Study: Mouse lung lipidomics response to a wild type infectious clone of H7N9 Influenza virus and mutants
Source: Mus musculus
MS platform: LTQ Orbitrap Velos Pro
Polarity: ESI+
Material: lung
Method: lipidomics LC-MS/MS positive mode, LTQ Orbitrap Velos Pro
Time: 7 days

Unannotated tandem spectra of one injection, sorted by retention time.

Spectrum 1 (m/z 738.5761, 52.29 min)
{184.0071, 10000},{184.9882, 5190},{185.9894, 5664},{187.0155, 1433},{188.0005, 376},{498.4742, 232},{679.5067, 837}

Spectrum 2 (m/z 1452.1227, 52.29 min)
{717.7914, 598},{718.6465, 10000},{719.6422, 9209},{732.7272, 1385},{733.7363, 1385},{734.6523, 6636},{735.6351, 7559},{736.5276, 791},{748.7087, 1146},{749.7886, 1421},{902.8225, 452},{917.8113, 968},{918.7361, 918},{1394.2371, 652}

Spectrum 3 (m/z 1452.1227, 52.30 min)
{716.6844, 379},{717.6987, 752},{718.6495, 10000},{719.4261, 415},{732.6829, 1118},{734.6416, 6177},{735.6932, 953},{736.6333, 363},{748.6848, 1198},{901.7501, 303},{917.8040, 887},{1393.1593, 727}

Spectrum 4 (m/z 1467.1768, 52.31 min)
{714.7775, 584},{732.6305, 8501},{733.6477, 6929},{734.7214, 5039},{735.6626, 10000},{736.6866, 4390},{747.0467, 237},{748.7513, 1871},{750.0641, 262},{820.9869, 690},{918.6227, 6118},{919.7220, 4666},{1408.2473, 1753}

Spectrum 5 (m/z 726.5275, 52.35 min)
{204.1721, 412},{269.1675, 342},{361.3224, 1643},{362.3772, 5049},{363.2800, 2267},{364.3336, 7852},{365.2976, 10000},{366.2973, 7002},{708.6561, 3726}

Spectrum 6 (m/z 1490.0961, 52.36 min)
{551.6807, 237},{573.5479, 1242},{697.5505, 1812},{748.7742, 934},{756.6091, 10000},{757.3310, 471}

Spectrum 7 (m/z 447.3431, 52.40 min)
{85.0897, 1680},{99.1040, 1354},{141.0472, 6738},{148.9345, 635},{288.0025, 347},{289.0920, 10000},{307.1342, 3088},{430.9654, 514}

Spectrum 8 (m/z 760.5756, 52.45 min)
{183.9962, 10000},{185.1177, 1292},{186.0687, 388},{576.4979, 201},{700.5609, 422},{701.6650, 1169}

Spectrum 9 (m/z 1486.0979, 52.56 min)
{719.0049, 1103},{734.8749, 4338},{735.7784, 4668},{736.7389, 3489},{749.4296, 2107},{750.7083, 6870},{751.6656, 10000},{752.6893, 6313},{754.5789, 1214},{758.7850, 1317},{764.9147, 776},{765.7334, 1609},{768.7032, 943},{990.8739, 1053}

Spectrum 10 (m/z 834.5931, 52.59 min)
{184.0260, 10000},{478.4416, 277},{479.4099, 380},{506.3569, 222},{560.4310, 291},{577.3789, 254},{649.5854, 784},{650.5776, 417},{773.6521, 1107},{774.6118, 2959},{775.6212, 1006},{816.5873, 583}

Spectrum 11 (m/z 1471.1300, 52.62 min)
{734.6534, 4341},{735.6345, 9141},{736.6443, 10000},{737.6437, 3967},{748.6801, 523},{749.6283, 1471},{750.6948, 1732},{751.6751, 375},{918.6801, 396},{919.6942, 528},{920.7848, 463},{1412.2594, 718}

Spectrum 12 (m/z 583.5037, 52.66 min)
{149.0728, 464},{201.1293, 619},{203.1854, 884},{269.1813, 1953},{271.2671, 714},{277.2282, 525},{279.2842, 10000},{285.2083, 1566},{287.3045, 579},{341.3663, 446},{491.5206, 1309},{509.4845, 920},{547.6080, 577},{565.6270, 2883}

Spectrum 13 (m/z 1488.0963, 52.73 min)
{698.7473, 383},{746.6505, 513},{748.7887, 1696},{749.7969, 639},{752.6716, 396},{753.7306, 1064},{754.7185, 2581},{756.7905, 1255},{757.6415, 532},{963.7576, 548},{1120.8694, 10000},{1121.5739, 3679},{1212.4102, 337},{1359.9237, 331}

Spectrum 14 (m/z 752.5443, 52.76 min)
{362.3410, 1141},{364.2971, 7119},{365.2780, 7847},{366.3419, 3679},{387.3372, 2434},{388.3879, 4968},{389.3339, 1865},{390.3268, 4519},{391.2970, 7275},{392.2937, 2715},{611.6516, 2756},{624.1467, 1034},{693.5852, 1257},{734.6069, 10000}

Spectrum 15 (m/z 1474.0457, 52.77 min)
{734.7211, 1282},{735.7115, 4316},{736.6388, 9502},{737.6754, 10000},{738.6324, 7383},{739.6921, 3882},{740.7855, 1542},{750.7338, 1583},{751.7760, 915},{752.7449, 1897},{919.7394, 591},{920.7086, 509},{921.8193, 776},{1415.3668, 861}

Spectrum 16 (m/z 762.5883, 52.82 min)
{184.0097, 10000},{184.9998, 2139},{186.1045, 796},{378.4097, 924},{385.4326, 703},{478.4500, 1290},{479.4218, 436},{480.4193, 367},{522.4213, 388},{634.3171, 743},{719.6533, 745},{734.8099, 440},{744.6851, 873},{753.2615, 660}

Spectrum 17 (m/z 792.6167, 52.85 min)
{184.0447, 1771},{607.6655, 757},{651.6342, 10000},{734.6725, 4131}

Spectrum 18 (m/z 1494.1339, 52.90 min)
{734.6348, 9443},{735.6626, 694},{736.6787, 224},{748.7432, 1201},{758.6343, 472},{759.7848, 895},{760.6547, 10000},{761.6539, 202},{774.6796, 1465},{917.7552, 657},{943.7455, 559},{1435.1877, 582}

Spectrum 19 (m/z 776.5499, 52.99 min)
{184.0213, 620},{385.3014, 246},{386.3268, 516},{387.3287, 3733},{388.2845, 7036},{389.3200, 2600},{390.2799, 10000},{391.2610, 1602},{392.2663, 704},{635.5756, 5059},{757.6371, 238},{758.6216, 2620}

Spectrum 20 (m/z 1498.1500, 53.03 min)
{124.9992, 374},{184.0722, 10000},{185.0759, 2161},{186.0766, 1079}

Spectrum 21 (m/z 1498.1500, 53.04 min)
{734.7778, 2820},{735.6696, 6055},{736.6589, 8726},{737.6869, 5112},{738.6882, 1833},{750.7590, 1196},{760.7177, 1927},{761.6600, 7012},{762.7138, 10000},{763.6902, 7363},{764.7495, 2747},{776.6990, 1376},{1130.7852, 2374},{1439.2498, 1338}

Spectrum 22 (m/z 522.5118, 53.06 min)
{184.0723, 306},{252.2671, 784},{253.2704, 1227},{254.2740, 443},{257.2654, 306},{264.2672, 6221},{265.2704, 10000},{266.2737, 4211},{282.2778, 1412},{283.2807, 2563},{284.2842, 880},{504.5019, 395},{522.5126, 327}

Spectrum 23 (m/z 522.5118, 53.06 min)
{253.2251, 223},{256.2537, 377},{264.2538, 6362},{265.2406, 10000},{266.2354, 2771},{282.2324, 869},{283.2374, 1118},{284.2378, 287},{491.5402, 1464},{492.5536, 1304},{502.5826, 366},{503.5547, 8906},{504.5071, 7202},{505.1591, 224}

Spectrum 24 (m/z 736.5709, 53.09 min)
{124.9991, 291},{184.0722, 10000},{185.0758, 2500},{186.0765, 1038}

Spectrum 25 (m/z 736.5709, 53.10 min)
{184.0288, 10000},{185.0448, 2803},{186.0178, 1093}

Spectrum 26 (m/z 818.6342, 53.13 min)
{184.0293, 6948},{562.2911, 312},{633.6982, 1885},{635.6384, 286},{677.6549, 10000},{678.5481, 247},{757.8511, 255},{758.6249, 3247},{759.6809, 3572},{760.6793, 9072},{800.5905, 534}

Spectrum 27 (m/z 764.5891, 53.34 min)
{124.9990, 425},{184.0721, 10000},{185.0758, 3965},{186.0765, 4036},{187.0798, 970}

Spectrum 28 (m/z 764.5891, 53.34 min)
{184.0418, 10000},{185.0417, 4912},{186.0416, 4512},{187.0127, 1097},{188.0739, 253},{623.6981, 706},{705.6373, 414},{721.6394, 224},{746.5853, 329}

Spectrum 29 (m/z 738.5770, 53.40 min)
{118.0492, 265},{124.9990, 286},{184.0722, 10000},{185.0759, 4299},{186.0766, 4968},{187.0800, 1225},{188.0808, 219}

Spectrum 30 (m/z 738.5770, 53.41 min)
{184.0589, 10000},{185.0517, 5005},{186.0344, 6143},{187.0692, 1183},{188.1089, 450},{350.3595, 366},{456.3993, 331},{474.5070, 337},{500.4445, 271},{597.4175, 241},{603.7173, 263},{679.6379, 488},{695.5780, 470},{720.7256, 253}

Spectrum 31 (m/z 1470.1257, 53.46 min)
{734.6196, 6279},{735.6490, 10000},{736.6158, 6162},{748.6952, 826},{749.6666, 1333},{750.6844, 799},{917.7539, 249},{918.7678, 589},{919.7855, 537},{1411.2618, 590}

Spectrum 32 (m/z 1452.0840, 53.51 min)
{451.4461, 336},{692.7269, 3323},{706.7362, 412},{718.6241, 10000},{719.5212, 227},{732.7189, 1672},{734.6835, 7998},{735.7936, 851},{748.7451, 1970},{750.7125, 226},{760.7209, 1059},{917.9459, 1164},{1269.3899, 233},{1393.2601, 1570}

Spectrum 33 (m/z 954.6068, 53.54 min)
{371.2866, 4592},{611.8146, 2676},{612.7781, 10000},{614.9015, 2554},{629.6851, 1658},{630.7560, 5039},{731.6570, 1752},{744.6862, 5454},{760.6141, 2983},{771.8431, 1826},{832.6786, 1742},{856.8732, 2229},{895.6312, 2769},{936.8444, 7583}

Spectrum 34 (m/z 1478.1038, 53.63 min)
{718.7135, 2542},{732.7744, 447},{734.0217, 350},{734.7168, 7163},{744.7100, 10000},{746.7219, 309},{748.6847, 1251},{758.8113, 1316},{760.5583, 1340},{774.7501, 214},{917.8004, 786},{927.7515, 447},{1389.1157, 228},{1419.2595, 518}

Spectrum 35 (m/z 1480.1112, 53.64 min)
{720.5767, 9614},{734.6855, 7520},{735.7091, 2563},{736.7679, 1451},{744.7956, 3018},{745.6796, 4697},{746.7250, 6206},{748.7500, 997},{749.7142, 934},{760.6756, 10000},{761.7724, 962},{774.7148, 1528},{927.8356, 592},{1421.2035, 1477}

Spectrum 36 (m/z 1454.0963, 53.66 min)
{693.6102, 814},{718.5743, 1154},{719.5621, 645},{720.6252, 7661},{721.7002, 392},{734.0835, 717},{734.7410, 10000},{735.7289, 1317},{748.6871, 1962},{760.9011, 326},{761.7373, 451},{762.7454, 335},{917.7913, 700},{1395.1790, 1669}

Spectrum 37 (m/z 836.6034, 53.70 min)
{184.0144, 10000},{184.9969, 1127},{186.0015, 201},{651.5675, 1433}

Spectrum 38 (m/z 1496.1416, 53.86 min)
{734.6703, 6499},{735.6647, 9917},{736.6593, 5117},{748.6619, 1169},{749.6501, 1497},{760.6753, 6636},{761.6567, 10000},{762.6807, 5947},{774.7013, 807},{775.6674, 1466},{776.6758, 952},{918.7117, 662},{944.7927, 604},{1437.3287, 996}

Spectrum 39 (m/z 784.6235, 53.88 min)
{183.9791, 5947},{184.9730, 598},{599.5438, 457},{600.5542, 1444},{601.6107, 1439},{723.5703, 1013},{724.5734, 10000},{725.5585, 9067},{741.6123, 201},{766.7462, 822}

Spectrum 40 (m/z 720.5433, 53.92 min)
{170.0093, 232},{184.0411, 2484},{551.5704, 7690},{577.5540, 974},{578.6191, 1370},{579.5800, 10000},{580.4034, 220}

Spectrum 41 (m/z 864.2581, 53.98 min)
{184.0727, 1379},{266.9897, 648},{281.0708, 1346},{341.0593, 1014},{355.1532, 10000},{371.1666, 2078},{429.1322, 2314},{445.1759, 2389},{503.1704, 3105},{519.2617, 978},{577.1316, 1737},{782.6315, 1146},{815.1906, 8262},{829.2343, 2920}

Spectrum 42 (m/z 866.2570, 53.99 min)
{281.0640, 973},{355.0595, 5737},{356.0545, 3335},{357.0050, 3665},{373.2049, 1061},{429.1698, 1205},{430.1043, 1013},{431.1602, 1154},{445.1785, 1034},{503.0973, 909},{505.2352, 1892},{579.1866, 1370},{817.1543, 10000},{831.2286, 4114}

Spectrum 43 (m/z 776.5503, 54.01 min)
{184.0113, 1906},{361.2792, 548},{364.2665, 2837},{387.2930, 3950},{388.2468, 938},{389.3785, 415},{390.2590, 10000},{391.2724, 564},{413.3103, 1532},{416.2999, 3225},{635.5686, 1483},{716.5592, 770},{717.5706, 462},{758.5674, 3677}

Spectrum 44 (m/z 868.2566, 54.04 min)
{281.0817, 1219},{355.1021, 1698},{356.1118, 1914},{357.0504, 4866},{358.0856, 2382},{359.1154, 868},{372.9936, 1216},{431.1439, 1482},{505.1530, 854},{506.2114, 940},{507.1956, 1486},{683.7321, 972},{819.1549, 10000},{833.2656, 3608}

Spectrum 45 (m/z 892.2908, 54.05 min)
{267.0777, 631},{281.1760, 2195},{341.0598, 820},{355.0609, 10000},{371.1278, 2238},{429.1219, 2500},{445.1626, 2422},{503.1381, 3118},{519.1715, 605},{577.2556, 1120},{707.6473, 1013},{815.1779, 5308},{829.3027, 2391},{874.7427, 448}

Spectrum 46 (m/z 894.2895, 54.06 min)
{281.1569, 1400},{355.1186, 10000},{356.1146, 4048},{357.1440, 6025},{373.1233, 1564},{429.2038, 1613},{445.1483, 1710},{447.2084, 1779},{503.2337, 1681},{505.2719, 1769},{577.2502, 1608},{579.2712, 1766},{817.2290, 7925},{831.4080, 3652}

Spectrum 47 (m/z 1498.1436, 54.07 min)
{124.9993, 403},{184.0721, 10000},{185.0758, 2028},{186.0765, 1160},{1298.1945, 248}

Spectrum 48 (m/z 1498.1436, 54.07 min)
{734.6381, 2817},{735.6371, 8267},{736.7250, 9092},{737.6471, 7832},{738.7135, 3035},{750.7230, 1477},{760.7447, 2585},{761.6672, 8247},{762.6848, 10000},{763.7122, 9600},{764.6272, 3767},{776.9163, 1946},{777.7798, 1093},{1439.2454, 2646}

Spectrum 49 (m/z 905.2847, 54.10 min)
{277.1365, 2839},{504.5228, 3101},{686.8116, 3264},{734.6749, 2935},{760.8077, 5859},{776.6029, 2908},{818.4263, 2612},{841.9879, 3669},{845.6808, 6948},{860.5009, 4358},{868.7562, 5269},{869.7826, 2649},{872.6617, 2327},{887.8265, 10000}

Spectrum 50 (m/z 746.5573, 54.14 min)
{184.0100, 10000},{184.9262, 972},{186.0064, 267},{577.6207, 2939},{603.6681, 392},{604.6600, 532},{605.6317, 4551},{622.6909, 302},{623.5883, 208},{687.5801, 272},{703.5305, 2235}

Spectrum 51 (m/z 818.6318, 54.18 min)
{184.0554, 1019},{633.7036, 845},{677.6393, 7490},{678.6648, 207},{758.7723, 255},{759.5876, 268},{760.6982, 10000},{800.7003, 624}

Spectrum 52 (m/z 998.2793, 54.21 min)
{249.0495, 356},{266.9713, 807},{281.0081, 944},{341.0379, 1488},{355.0204, 2600},{371.2142, 2223},{429.0901, 4558},{445.1038, 1080},{503.1077, 3953},{577.1868, 342},{725.1324, 492},{947.2876, 438},{961.8577, 1313},{963.1763, 10000}

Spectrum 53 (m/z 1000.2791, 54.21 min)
{281.0837, 2051},{355.0751, 4026},{356.0519, 1196},{371.1746, 1270},{429.1371, 5566},{430.2444, 2216},{431.1073, 2046},{445.2340, 2115},{447.1940, 1718},{503.2805, 2825},{504.1964, 2396},{505.2015, 3044},{964.4269, 3018},{965.3560, 10000}

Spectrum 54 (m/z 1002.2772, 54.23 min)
{281.1033, 1035},{341.0299, 598},{357.0955, 1318},{429.1037, 1006},{430.1660, 1076},{431.1741, 2627},{432.2053, 768},{447.2594, 915},{505.1100, 1488},{506.1680, 924},{507.2678, 757},{966.1234, 797},{967.3143, 10000},{970.2072, 574}

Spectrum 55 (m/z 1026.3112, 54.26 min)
{281.0363, 6128},{282.0968, 3030},{341.2036, 3335},{355.1577, 5693},{356.2573, 2386},{371.1636, 4089},{372.1814, 1821},{429.2561, 8823},{430.2247, 4246},{445.1959, 2505},{503.1718, 5308},{504.1971, 4453},{520.4055, 1733},{964.1953, 10000}

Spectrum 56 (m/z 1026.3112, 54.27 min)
{250.9467, 865},{265.0571, 646},{266.9998, 762},{281.0415, 5747},{341.0865, 3354},{355.0808, 6099},{371.1743, 3252},{429.1195, 10000},{445.1967, 4275},{503.1438, 7666},{741.2548, 660},{947.2937, 670},{962.1495, 664},{963.2836, 3396}

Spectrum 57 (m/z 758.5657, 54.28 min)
{184.0262, 10000},{185.1043, 273},{574.5966, 510},{575.6125, 268},{577.6501, 264},{697.5996, 487},{698.5916, 4290},{699.5664, 2009},{740.7745, 246}

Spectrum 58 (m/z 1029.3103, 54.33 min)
{281.0274, 7334},{282.1044, 3835},{355.1034, 5225},{356.1871, 5708},{373.2065, 3247},{429.1390, 7505},{430.1934, 5117},{431.0487, 9946},{503.2430, 5151},{504.1465, 5811},{505.1245, 8530},{506.2478, 5981},{965.6387, 4082},{966.3916, 10000}

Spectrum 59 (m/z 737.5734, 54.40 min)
{124.9991, 373},{184.0722, 10000},{185.0759, 3572},{186.0766, 2803},{187.0800, 337}

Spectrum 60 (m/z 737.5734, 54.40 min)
{184.0219, 10000},{185.0296, 4387},{186.0238, 3372},{186.9928, 513},{498.4395, 242}

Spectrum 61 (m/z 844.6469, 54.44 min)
{184.0643, 1053},{633.4438, 212},{659.6944, 3762},{703.6355, 10000},{784.7375, 654},{785.6859, 1151},{786.6887, 1226},{801.6685, 238},{808.6515, 313},{810.8953, 255},{826.6696, 1730},{827.5137, 272}

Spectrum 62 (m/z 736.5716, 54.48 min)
{124.9991, 288},{184.0721, 10000},{185.0758, 2458},{186.0764, 1047}

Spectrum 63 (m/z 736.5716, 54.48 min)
{183.9953, 10000},{185.0052, 2781},{185.9994, 1069},{497.4882, 227}

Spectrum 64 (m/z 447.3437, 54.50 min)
{99.1182, 1508},{141.1156, 7261},{148.9464, 635},{289.1686, 10000},{307.1572, 3523},{431.1148, 807}

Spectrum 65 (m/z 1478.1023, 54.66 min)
{668.6305, 536},{692.7915, 778},{717.9399, 705},{718.7472, 4353},{719.6034, 479},{732.7433, 580},{734.0597, 621},{734.7956, 5977},{744.6426, 10000},{748.5873, 1053},{758.7510, 1141},{760.6903, 2495},{917.8004, 768},{943.7025, 952}

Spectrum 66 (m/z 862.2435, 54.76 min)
{183.9646, 10000},{355.0767, 219},{371.1800, 408},{429.1754, 479},{445.0555, 701},{548.3663, 365},{654.7056, 211},{676.7009, 338},{677.6031, 1017},{801.6887, 576},{802.6613, 1559},{803.6794, 493},{843.7396, 555},{844.8412, 551}

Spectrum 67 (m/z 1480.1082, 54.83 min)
{719.8210, 2175},{720.7021, 5586},{732.7740, 2827},{734.6654, 10000},{735.6471, 3262},{736.8091, 2209},{744.8115, 3513},{745.7248, 5376},{746.7214, 8057},{748.7418, 8071},{760.7939, 9141},{774.6613, 2590},{917.8531, 3086},{918.8387, 3276}

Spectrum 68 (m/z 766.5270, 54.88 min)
{163.9343, 302},{184.0099, 1302},{378.3038, 378},{379.3000, 437},{388.3004, 250},{603.6085, 302},{625.5686, 10000},{643.6099, 633},{707.5718, 522},{723.5345, 9629},{724.5269, 307},{748.5963, 302}

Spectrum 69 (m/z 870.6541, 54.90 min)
{184.0259, 1632},{586.4073, 756},{629.6333, 759},{683.8203, 549},{684.8834, 692},{685.7554, 5518},{687.3225, 1492},{729.6661, 10000},{788.6544, 1031},{810.6547, 1494},{811.6202, 7319},{812.7838, 2291},{852.7366, 5830},{853.7695, 723}

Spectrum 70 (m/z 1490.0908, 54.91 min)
{697.6786, 923},{704.7351, 2014},{730.5914, 708},{734.6490, 1128},{746.0154, 820},{756.6473, 10000},{757.4913, 1453},{758.6569, 1835},{760.6548, 715},{786.7699, 1539},{787.8137, 1273},{815.7395, 847},{969.7649, 2751},{970.7537, 1903}

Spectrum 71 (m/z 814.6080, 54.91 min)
{120.9655, 230},{124.9991, 353},{164.0073, 359},{184.0722, 10000},{185.0759, 2612},{186.0766, 1689},{187.0799, 255},{651.5313, 278},{673.5128, 1044}

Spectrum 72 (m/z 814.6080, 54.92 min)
{184.0176, 10000},{185.0093, 2888},{186.0121, 1484},{187.0411, 251},{673.6050, 4292},{691.6868, 389},{755.6831, 450},{771.5731, 5425},{796.7943, 299}

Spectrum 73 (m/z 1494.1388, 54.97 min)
{734.0137, 521},{734.6929, 9009},{748.7007, 1332},{760.6583, 10000},{761.6727, 373},{774.7084, 1379},{917.7351, 573},{943.7511, 647},{1435.1857, 558}

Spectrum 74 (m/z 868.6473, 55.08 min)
{184.0764, 427},{502.5730, 942},{506.4763, 558},{584.5014, 712},{612.4351, 421},{682.8533, 634},{683.7191, 10000},{684.6985, 431},{685.7755, 518},{727.6898, 455},{808.6010, 1617},{809.6787, 3972},{810.7593, 3416},{850.7125, 3672}

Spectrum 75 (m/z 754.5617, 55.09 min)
{267.3274, 345},{364.3245, 7705},{365.2887, 10000},{366.2842, 4644},{389.3364, 2095},{390.3569, 5342},{391.3504, 3733},{392.3321, 253},{571.5670, 1141},{613.6553, 2209},{694.7902, 231},{695.5692, 6714},{736.6310, 4907}

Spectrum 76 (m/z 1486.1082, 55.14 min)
{577.6022, 1869},{734.8544, 3484},{735.6742, 7085},{736.6328, 9644},{737.8271, 4075},{748.8079, 2637},{749.6935, 5176},{750.6881, 10000},{751.8838, 2688},{752.8289, 4004},{757.6134, 1818},{764.6540, 2416},{768.7122, 2141},{1427.2184, 4165}

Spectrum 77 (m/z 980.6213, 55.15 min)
{281.1337, 1290},{293.1977, 1429},{353.1499, 1725},{355.0776, 2157},{429.2682, 6787},{503.2688, 4790},{623.5598, 3538},{664.5619, 1865},{739.9209, 1311},{808.7218, 1930},{921.9774, 1976},{924.8245, 1495},{936.7471, 2200},{962.8363, 10000}

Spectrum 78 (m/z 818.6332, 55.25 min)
{184.0371, 6978},{502.5133, 452},{550.4427, 423},{633.6631, 8442},{635.6884, 521},{676.1099, 754},{676.7986, 1107},{677.6841, 10000},{758.6559, 1268},{759.6104, 7104},{760.6859, 9214},{774.6685, 1149},{775.6912, 1248},{800.7400, 4084}

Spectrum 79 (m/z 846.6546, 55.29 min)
{184.0186, 10000},{478.3427, 298},{564.3557, 555},{660.7781, 435},{661.6850, 4309},{663.6178, 498},{705.0283, 395},{705.6705, 8604},{786.6727, 1025},{787.6449, 2196},{788.7209, 1224},{808.7498, 351},{828.7708, 1348},{829.4797, 306}

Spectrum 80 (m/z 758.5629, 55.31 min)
{184.0276, 10000},{294.2773, 2422},{296.2906, 200},{574.5555, 519},{575.5287, 276},{603.5991, 613},{697.5201, 440},{698.5792, 4709},{699.5266, 1936}

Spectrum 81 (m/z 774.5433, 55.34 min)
{184.0415, 2445},{385.3286, 616},{386.3172, 732},{390.3447, 1986},{491.3562, 287},{509.3530, 439},{633.6449, 1403},{649.6346, 344},{650.6458, 318},{651.6494, 936},{714.6674, 206},{731.6224, 10000},{732.5447, 243},{756.6805, 430}

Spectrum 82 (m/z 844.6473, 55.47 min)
{184.1395, 638},{605.8478, 311},{614.6173, 373},{658.6996, 283},{659.7057, 6631},{660.6878, 396},{703.6605, 1647},{720.5066, 268},{784.8330, 670},{785.6726, 905},{786.7804, 10000},{801.7489, 327},{825.9686, 356},{826.8497, 1465}

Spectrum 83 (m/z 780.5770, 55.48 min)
{95.0850, 274},{104.1065, 1506},{132.1009, 307},{146.9810, 4148},{184.0721, 10000},{293.3006, 233},{389.3009, 502},{390.3060, 1108},{391.3092, 761},{465.2381, 281},{502.3302, 266},{575.4984, 1677},{597.4798, 2737},{721.4703, 489}

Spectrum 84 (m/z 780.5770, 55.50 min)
{184.0039, 850},{387.3895, 341},{389.3502, 1667},{390.3164, 7896},{391.3142, 10000},{392.2880, 4211},{393.2686, 801},{394.3088, 854},{395.2777, 695},{597.5414, 950},{639.6210, 1022},{721.5652, 5190},{761.6821, 634},{762.6539, 3450}

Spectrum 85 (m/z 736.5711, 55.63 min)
{124.9992, 293},{184.0722, 10000},{185.0759, 2512},{186.0766, 1078}

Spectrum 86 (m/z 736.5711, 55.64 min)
{184.0025, 10000},{184.9964, 2532},{185.9714, 1146}

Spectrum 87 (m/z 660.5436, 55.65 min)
{294.1849, 317},{311.2018, 347},{312.2186, 693},{313.2470, 2786},{314.2468, 3523},{315.2607, 1847},{337.2789, 504},{363.2616, 403},{386.2663, 385},{387.2900, 381},{625.5792, 1603},{642.7892, 387},{643.5802, 10000},{644.2781, 404}

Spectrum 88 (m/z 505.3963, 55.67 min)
{121.0306, 3506},{124.9994, 4876},{177.8132, 4605},{184.0723, 5395},{447.2845, 10000}

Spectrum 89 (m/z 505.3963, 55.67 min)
{184.0421, 1248},{281.1375, 1259},{283.0576, 1625},{442.2400, 795},{445.4168, 1080},{446.3126, 1600},{447.3672, 4382},{459.3236, 800},{460.4189, 5151},{461.5561, 938},{469.4349, 1032},{470.3215, 985},{487.5338, 10000},{488.3998, 4514}

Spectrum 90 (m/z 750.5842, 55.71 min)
{184.0146, 10000},{185.0088, 2573},{185.9917, 939},{361.3676, 222},{364.2655, 1283},{387.4003, 540},{390.3227, 1132},{625.5782, 569},{626.5760, 2573},{652.5909, 226},{691.6656, 490},{732.6422, 752}

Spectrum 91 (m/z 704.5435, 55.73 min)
{95.0851, 416},{184.0722, 10000},{185.0760, 974},{266.2831, 486},{267.2861, 714},{313.2723, 704},{314.2756, 955},{315.2784, 556},{339.2878, 2634},{340.2912, 4578},{341.2939, 2932},{364.2595, 440},{365.2624, 659},{366.2652, 370}
